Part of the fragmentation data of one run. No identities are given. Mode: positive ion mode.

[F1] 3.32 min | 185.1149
58.066; 64
62.929; 33
84.960; 224
102.970; 30
103.956; 26
121.966; 312
132.081; 21
143.920; 29
143.996; 28
144.983; 71
162.008; 26
162.993; 659
185.115; 999

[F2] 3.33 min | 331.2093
82.073; 44
220.797; 48
331.209; 999

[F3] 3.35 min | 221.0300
90.977; 53
138.959; 65
154.029; 118
156.970; 151
162.128; 37
174.985; 53
198.019; 999

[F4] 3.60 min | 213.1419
121.958; 15
129.048; 279
130.958; 46
131.027; 61
131.930; 46
145.043; 391
146.043; 15
147.022; 35
148.967; 64
148.980; 50
149.941; 62
162.993; 123
179.100; 87
195.131; 216
196.133; 19
197.111; 116
213.142; 999

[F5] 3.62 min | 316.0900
148.977; 177
208.980; 105
222.996; 63
224.976; 50
275.065; 107
293.074; 999
294.075; 96
316.090; 164

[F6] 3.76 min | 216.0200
132.955; 31
133.927; 55
134.954; 61
148.977; 71
150.965; 113
150.976; 82
151.938; 93
152.965; 70
162.993; 102
164.992; 130
193.003; 999
216.019; 80

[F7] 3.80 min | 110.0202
67.055; 32
69.045; 85
72.937; 39
77.999; 117
87.004; 999
87.047; 51
88.004; 33
90.948; 33
96.009; 83

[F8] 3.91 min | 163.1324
80.931; 167
100.024; 96
113.964; 175
118.035; 34
121.958; 999
139.969; 171
139.981; 124
140.030; 204
145.065; 33

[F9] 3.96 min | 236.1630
57.935; 65
58.057; 67
69.017; 56
69.045; 272
74.973; 69
84.960; 114
110.965; 65
148.100; 64
183.087; 79
185.998; 466
189.881; 526
196.044; 69
212.897; 414
213.012; 133
214.003; 111
236.163; 999

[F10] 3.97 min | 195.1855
71.952; 54
72.937; 186
90.948; 45
113.964; 999
131.974; 456
154.990; 37
195.186; 610

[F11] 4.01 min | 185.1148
58.066; 41
62.929; 42
84.960; 335
102.970; 87
103.955; 99
120.965; 32
121.966; 729
143.919; 36
144.982; 156
162.008; 34
162.993; 999
163.115; 100
185.115; 971

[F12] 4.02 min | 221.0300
64.033; 32
70.908; 31
84.960; 36
90.977; 55
137.120; 32
138.959; 131
154.029; 130
156.969; 325
174.986; 32
197.006; 30
198.000; 155
198.018; 999

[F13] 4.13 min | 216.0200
132.955; 95
133.927; 70
148.977; 117
150.965; 112
150.976; 85
151.937; 111
151.967; 35
152.964; 116
162.992; 106
164.990; 110
193.003; 999
216.019; 90

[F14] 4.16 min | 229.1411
96.043; 29
164.991; 49
184.205; 37
199.089; 35
205.999; 43
229.141; 999

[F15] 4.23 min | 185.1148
61.011; 79
62.929; 135
75.026; 72
77.006; 39
79.021; 145
84.960; 359
93.037; 147
95.016; 75
103.956; 75
120.965; 87
121.966; 872
143.919; 44
144.982; 204
145.104; 35
162.008; 67
162.993; 965
163.115; 304
185.115; 999

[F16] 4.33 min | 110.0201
69.045; 68
72.937; 36
77.999; 132
87.004; 999
87.047; 50
96.009; 83

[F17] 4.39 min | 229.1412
65.911; 30
164.991; 72
169.848; 40
229.141; 999

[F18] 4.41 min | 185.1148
62.930; 106
84.960; 288
102.970; 49
103.955; 45
121.966; 999
143.919; 98
144.982; 230
162.007; 45
162.993; 739
185.115; 875

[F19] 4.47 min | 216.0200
132.955; 107
133.926; 58
133.957; 31
134.954; 70
148.977; 81
150.965; 146
150.976; 81
151.938; 133
151.966; 36
152.964; 121
160.977; 30
162.993; 99
164.991; 82
193.003; 999
216.018; 87

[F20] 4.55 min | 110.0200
69.045; 68
72.937; 35
77.999; 135
87.004; 999
87.047; 58
96.009; 66

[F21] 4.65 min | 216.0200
101.060; 96
132.955; 59
133.927; 71
134.954; 61
148.977; 126
150.965; 184
150.976; 83
151.937; 167
151.967; 34
152.965; 141
162.993; 128
164.991; 65
193.003; 999
216.018; 110

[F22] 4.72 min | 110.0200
69.045; 52
72.937; 34
77.999; 125
87.004; 999
87.047; 48
96.009; 98

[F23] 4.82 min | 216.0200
58.066; 50
123.955; 53
132.955; 103
133.927; 66
134.954; 53
148.977; 85
150.966; 161
150.976; 78
151.938; 150
151.967; 79
152.964; 134
162.993; 104
164.991; 82
193.003; 999
216.019; 76

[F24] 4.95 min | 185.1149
62.930; 104
84.960; 177
103.956; 90
120.965; 35
121.966; 999
143.920; 70
144.982; 162
162.993; 831
185.115; 827

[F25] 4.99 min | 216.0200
123.955; 34
125.954; 33
132.955; 104
133.927; 79
133.956; 57
134.954; 69
148.977; 110
150.965; 157
150.976; 94
151.937; 138
151.967; 78
152.964; 139
160.977; 65
162.992; 91
164.991; 99
193.003; 999
216.018; 88

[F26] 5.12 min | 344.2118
57.923; 60
68.883; 55
89.060; 84
226.217; 93
240.232; 527
241.236; 103
302.741; 73
344.212; 999

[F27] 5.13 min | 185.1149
57.070; 102
62.929; 122
71.086; 49
84.960; 150
103.956; 78
120.965; 49
121.966; 999
143.919; 76
144.982; 198
161.930; 52
162.993; 599
185.115; 749

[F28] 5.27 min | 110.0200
69.045; 43
72.937; 40
77.999; 149
87.004; 999
87.047; 51
96.009; 89

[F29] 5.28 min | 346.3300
88.076; 69
152.053; 43
188.834; 44
240.270; 147
261.082; 45
284.294; 374
346.332; 999

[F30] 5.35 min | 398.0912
231.046; 25
258.079; 78
276.090; 209
277.094; 27
298.075; 156
310.073; 23
316.086; 694
317.086; 79
328.085; 89
334.095; 143
346.094; 31
370.060; 163
388.070; 29
398.091; 999

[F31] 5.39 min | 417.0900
75.974; 39
95.027; 35
110.040; 34
249.077; 999
268.097; 191
347.049; 39
366.041; 168
394.071; 972
395.072; 69
404.066; 220

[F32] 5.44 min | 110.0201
69.045; 42
72.937; 36
77.999; 124
87.004; 999
87.047; 42
96.009; 90

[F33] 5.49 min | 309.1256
69.045; 69
72.937; 53
81.070; 33
93.927; 30
98.944; 31
113.964; 43
121.101; 31
155.015; 40
179.051; 46
237.233; 118
268.099; 455
286.109; 999
287.111; 67
291.279; 44
304.117; 36

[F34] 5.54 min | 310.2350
69.045; 166
273.891; 84
287.110; 103
310.232; 999

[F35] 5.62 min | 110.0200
69.045; 31
72.937; 31
77.999; 137
87.004; 999
87.047; 40
96.009; 87

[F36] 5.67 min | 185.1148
57.070; 41
62.929; 135
84.960; 136
103.956; 106
120.965; 80
121.966; 999
143.919; 64
144.982; 233
162.993; 638
185.115; 779

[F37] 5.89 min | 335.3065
57.070; 25
69.045; 154
335.306; 999

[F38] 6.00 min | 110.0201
69.045; 32
72.937; 34
77.999; 130
87.004; 999
87.047; 54
96.009; 75

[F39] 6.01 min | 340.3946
55.023; 28
60.081; 53
89.060; 38
95.085; 37
340.394; 999

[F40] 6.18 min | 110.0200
69.045; 33
72.937; 35
77.999; 130
87.004; 999
87.047; 49
96.009; 80

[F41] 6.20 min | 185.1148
62.929; 109
84.960; 109
103.955; 116
120.965; 80
121.966; 999
144.982; 209
162.993; 551
185.115; 717

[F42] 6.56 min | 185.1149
62.929; 117
84.960; 97
103.956; 106
120.965; 57
121.966; 999
143.919; 49
144.982; 225
162.993; 581
185.115; 607

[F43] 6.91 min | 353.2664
71.086; 34
81.069; 34
95.085; 33
97.102; 29
127.036; 35
131.088; 28
315.215; 33
353.266; 999

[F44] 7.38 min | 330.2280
137.008; 33
153.003; 205
155.019; 191
171.014; 999
172.014; 53
221.102; 70
223.118; 76
239.113; 313
307.212; 134

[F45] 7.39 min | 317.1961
153.004; 73
155.019; 115
167.019; 163
169.035; 116
171.014; 327
183.050; 43
185.030; 999
186.029; 62
221.102; 41
256.263; 43
317.196; 624

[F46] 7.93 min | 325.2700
60.081; 37
88.076; 45
114.055; 34
325.272; 999

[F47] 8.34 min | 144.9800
62.929; 244
103.956; 343
121.966; 999

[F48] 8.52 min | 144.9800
62.929; 233
103.956; 300
121.966; 999
144.982; 32

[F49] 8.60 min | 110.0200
69.045; 101
72.937; 36
77.999; 114
87.004; 999
87.047; 117
88.004; 61
96.009; 80
97.010; 34

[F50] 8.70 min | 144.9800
62.929; 243
103.956; 324
121.966; 999

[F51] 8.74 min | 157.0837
72.937; 30
74.938; 385
92.948; 108
115.964; 999
133.975; 238
157.083; 144

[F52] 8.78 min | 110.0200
69.045; 139
72.937; 45
77.999; 107
87.004; 999
87.047; 120
88.004; 65
96.009; 95
97.009; 37

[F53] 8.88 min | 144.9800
62.929; 205
103.956; 289
121.966; 999

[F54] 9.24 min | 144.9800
62.929; 238
103.956; 311
121.966; 999
144.982; 30

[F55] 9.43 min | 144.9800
62.929; 224
103.956; 262
121.966; 999
144.982; 31

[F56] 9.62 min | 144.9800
62.929; 201
103.956; 143
121.966; 999
144.982; 52

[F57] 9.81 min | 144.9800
62.929; 188
103.956; 143
121.966; 999
144.982; 48

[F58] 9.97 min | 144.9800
62.929; 205
103.956; 122
121.966; 999
144.982; 49

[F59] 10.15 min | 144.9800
62.929; 186
103.956; 126
121.966; 999
144.982; 45

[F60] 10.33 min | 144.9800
62.929; 202
103.956; 134
121.966; 999
144.982; 48

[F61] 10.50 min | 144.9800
62.929; 209
103.956; 139
121.966; 999
144.982; 51

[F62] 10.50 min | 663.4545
57.070; 415
59.050; 90
71.086; 80
85.102; 43
89.060; 63
92.981; 43
160.895; 44
242.802; 40
300.843; 38
327.077; 378
383.140; 438
439.203; 545
440.208; 47
495.266; 999
496.270; 188
551.327; 397
552.327; 79
607.390; 165

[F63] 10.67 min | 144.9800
62.929; 190
103.956; 140
121.966; 999
144.982; 45

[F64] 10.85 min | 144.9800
62.929; 210
103.955; 154
121.966; 999
144.982; 47

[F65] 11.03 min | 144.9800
62.929; 202
103.956; 165
121.966; 999
144.982; 43

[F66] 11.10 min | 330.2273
153.003; 136
155.019; 156
171.014; 999
221.102; 40
223.118; 35
239.113; 339
242.205; 32
307.211; 122

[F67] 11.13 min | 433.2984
197.012; 146
198.991; 88
213.006; 251
214.986; 430
229.001; 999
230.002; 90
230.981; 85
232.996; 120
240.232; 56
247.012; 230
248.993; 66
267.089; 109
281.105; 115
283.085; 101
297.100; 68
299.080; 65
393.297; 59
433.299; 286

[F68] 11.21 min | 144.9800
62.929; 214
103.956; 180
121.966; 999
144.982; 41

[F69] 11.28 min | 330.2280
153.003; 186
155.019; 199
171.014; 999
172.014; 48
221.103; 53
223.118; 81
239.113; 301
307.212; 127

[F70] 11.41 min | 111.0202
55.055; 111
69.045; 999
70.065; 242

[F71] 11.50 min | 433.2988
145.956; 56
192.982; 62
197.012; 97
198.991; 139
203.781; 58
213.007; 316
214.985; 728
229.001; 999
230.002; 100
232.996; 80
240.234; 240
247.014; 232
267.090; 126
281.106; 77
283.085; 109
297.100; 97
393.301; 288
433.299; 519

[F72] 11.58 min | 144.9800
62.929; 222
103.956; 236
121.966; 999
144.982; 35

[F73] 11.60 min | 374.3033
82.000; 61
131.039; 56
143.914; 63
174.171; 66
221.121; 55
262.938; 71
268.264; 308
269.271; 65
374.304; 999

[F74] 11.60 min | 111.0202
55.055; 78
69.045; 999
70.065; 333

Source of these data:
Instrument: Q Exactive
Study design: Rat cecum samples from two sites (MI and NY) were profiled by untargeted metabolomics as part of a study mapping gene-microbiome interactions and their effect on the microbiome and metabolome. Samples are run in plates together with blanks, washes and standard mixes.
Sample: material: standard mix; run type: standard; method: C18 reverse phase, positive mode, Q Exactive
Data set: CMI - SEED - Cecum Metabolomics
